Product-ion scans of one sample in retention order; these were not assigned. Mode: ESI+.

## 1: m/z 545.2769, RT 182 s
183.041: 1539, 229.001: 3040, 379.108: 830, 435.166: 10000, 545.275: 5615

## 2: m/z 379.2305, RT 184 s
127.089: 685, 137.066: 711, 142.091: 966, 151.094: 498, 154.935: 1008, 201.044: 1149, 205.163: 290, 213.096: 2069, 214.955: 573, 258.960: 2258, 264.150: 1316, 280.105: 2712, 296.161: 1394, 306.893: 1419, 320.159: 362, 337.231: 2232, 338.188: 372, 338.206: 2579, 379.231: 10000

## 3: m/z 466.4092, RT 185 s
89.060: 485, 133.088: 635, 239.149: 764, 405.226: 1249, 406.232: 10000, 431.264: 3381, 449.267: 686, 449.380: 9097, 466.407: 8164

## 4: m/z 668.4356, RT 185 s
309.209: 3263, 310.212: 2444, 323.225: 5523, 324.229: 4934, 383.244: 750, 384.251: 758, 607.493: 716, 608.497: 10000, 668.433: 1552

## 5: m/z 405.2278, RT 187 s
149.026: 113, 327.292: 504, 345.215: 1298, 345.302: 345, 347.218: 58, 363.193: 59, 387.333: 61, 405.226: 10000

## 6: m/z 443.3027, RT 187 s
309.210: 1573, 323.225: 10000, 383.244: 1578, 383.277: 490

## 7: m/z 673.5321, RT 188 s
329.242: 10000, 367.281: 1840, 389.262: 553, 613.502: 459, 673.532: 5991

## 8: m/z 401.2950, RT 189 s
89.118: 412, 311.293: 1735, 312.300: 6011, 323.223: 10000, 341.083: 2349, 341.102: 1614, 341.189: 403, 383.238: 962, 383.324: 1710, 401.292: 1422

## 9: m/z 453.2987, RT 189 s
127.014: 449, 165.030: 439, 327.288: 10000, 368.279: 435, 435.284: 7446

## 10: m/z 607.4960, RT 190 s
323.225: 10000, 607.495: 9341

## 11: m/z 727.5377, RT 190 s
309.210: 1396, 323.225: 1263, 383.250: 1113, 443.266: 1768, 607.494: 1870, 667.515: 10000, 727.535: 1035

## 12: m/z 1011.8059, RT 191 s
309.210: 417, 667.516: 8418, 727.536: 1410, 1011.805: 10000

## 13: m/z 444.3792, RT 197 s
59.063: 4783, 310.208: 212, 323.224: 465, 324.230: 1260, 384.253: 276, 427.319: 341, 444.379: 10000

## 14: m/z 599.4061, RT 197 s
219.173: 5859, 220.177: 6772, 221.179: 2769, 582.379: 918, 599.403: 10000

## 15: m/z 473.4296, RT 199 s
59.063: 1124, 88.114: 6724, 301.138: 584, 413.267: 10000, 473.430: 6689

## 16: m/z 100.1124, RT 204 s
55.058: 10000, 83.088: 8013, 100.115: 7642

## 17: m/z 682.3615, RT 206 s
59.062: 187, 59.069: 111, 118.120: 62, 119.086: 258, 133.064: 131, 133.093: 87, 237.164: 116, 279.126: 126, 307.126: 132, 353.207: 142, 411.165: 77, 411.189: 115, 413.189: 115, 513.249: 171, 531.265: 388, 545.265: 220, 553.416: 89, 581.275: 137, 608.252: 70, 622.381: 188, 637.290: 238, 637.325: 998, 637.353: 470, 665.316: 518, 665.349: 1124, 682.363: 10000

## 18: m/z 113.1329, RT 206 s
85.081: 4054, 95.083: 10000, 96.046: 2872

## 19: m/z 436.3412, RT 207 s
113.133: 302, 149.023: 5640, 167.034: 981, 261.150: 279, 279.157: 843, 391.282: 6323, 436.339: 10000

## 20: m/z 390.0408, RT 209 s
88.113: 10000, 102.126: 1688, 115.078: 1344, 128.952: 4269, 129.054: 2848, 130.055: 1429, 132.005: 1920, 149.020: 2040, 149.030: 1020, 167.039: 1080, 223.214: 8115, 225.927: 1883, 256.957: 1339, 267.988: 2734, 269.882: 2058, 270.022: 1372, 271.942: 6199, 283.260: 2109, 289.169: 1420, 302.007: 2905, 304.895: 4376, 307.185: 2929, 315.137: 2966, 327.823: 1513, 329.727: 3033, 329.884: 6071, 330.252: 1518, 331.869: 2283, 343.986: 1550, 345.882: 1554, 346.005: 3107, 349.065: 5464, 355.075: 2362, 355.282: 4724, 355.297: 3936, 373.318: 7266

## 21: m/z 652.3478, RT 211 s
88.074: 61, 88.113: 1432, 175.133: 115, 261.104: 158, 262.115: 88, 309.273: 100, 367.263: 250, 368.267: 350, 368.283: 63, 413.265: 99, 467.135: 117, 523.216: 149, 590.148: 211, 590.194: 145, 590.276: 106, 592.175: 146, 592.289: 66, 635.272: 82, 635.302: 178, 635.329: 233, 635.360: 82, 635.526: 96, 652.349: 10000

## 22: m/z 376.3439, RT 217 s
267.268: 2085, 285.278: 598, 341.305: 10000, 359.315: 6987, 376.343: 1836

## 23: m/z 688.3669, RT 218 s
89.061: 228, 105.071: 850, 121.018: 235, 133.087: 801, 149.023: 1461, 167.033: 401, 177.113: 387, 185.100: 232, 221.144: 294, 285.158: 306, 285.172: 514, 309.190: 232, 391.284: 3235, 395.204: 431, 405.166: 320, 413.207: 346, 413.228: 290, 431.229: 3626, 503.307: 1883, 511.251: 614, 549.269: 1415, 551.280: 3852, 653.462: 351, 671.306: 611, 671.341: 5697, 688.365: 10000

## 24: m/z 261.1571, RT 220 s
54.990: 932, 57.072: 475, 82.999: 2575, 98.070: 933, 98.975: 10000, 99.011: 625, 99.979: 7433, 113.065: 1002, 140.000: 6257, 140.962: 746, 141.001: 1056, 141.012: 1243, 141.040: 3482, 149.024: 1150, 158.999: 792, 159.037: 3566, 160.002: 1987, 160.033: 3710, 174.114: 829, 178.064: 838, 200.969: 1781, 201.057: 1336, 201.073: 891, 201.101: 2227, 201.110: 1336, 242.966: 1959, 244.114: 4910

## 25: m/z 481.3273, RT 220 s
88.113: 873, 89.117: 679, 113.001: 450, 169.026: 2246, 327.288: 10000, 421.271: 4138, 463.317: 2473, 481.330: 3135

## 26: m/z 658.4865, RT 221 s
133.065: 280, 177.092: 2610, 459.254: 453, 658.486: 10000

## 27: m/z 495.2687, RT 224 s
301.141: 409, 413.264: 10000, 495.269: 1692

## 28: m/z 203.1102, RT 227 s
60.048: 1903, 82.998: 10000, 101.008: 7681, 102.096: 709, 102.131: 1064, 125.011: 784, 128.952: 1992, 143.053: 6084, 185.094: 1909, 185.139: 1432, 203.111: 8320

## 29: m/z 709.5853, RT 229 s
117.091: 440, 175.132: 726, 233.173: 660, 425.310: 10000, 692.555: 1852, 692.578: 955, 709.588: 5156

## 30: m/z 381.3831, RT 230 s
84.080: 216, 85.087: 289, 88.114: 626, 88.122: 110, 102.131: 991, 102.968: 159, 129.053: 446, 172.944: 825, 195.119: 712, 196.129: 110, 197.127: 110, 214.981: 460, 253.219: 374, 260.951: 932, 260.967: 127, 294.188: 605, 321.251: 141, 322.169: 704, 336.318: 863, 364.320: 1348, 381.382: 10000

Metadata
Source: Rattus norvegicus
Study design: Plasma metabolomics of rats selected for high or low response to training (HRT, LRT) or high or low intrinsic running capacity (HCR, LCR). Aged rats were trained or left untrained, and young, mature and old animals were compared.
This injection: treatment: untrained control; material: plasma; sex: Male; strain: high capacity runner (HCR); method: RP LC-QTOF; time: 126 week of age
Study: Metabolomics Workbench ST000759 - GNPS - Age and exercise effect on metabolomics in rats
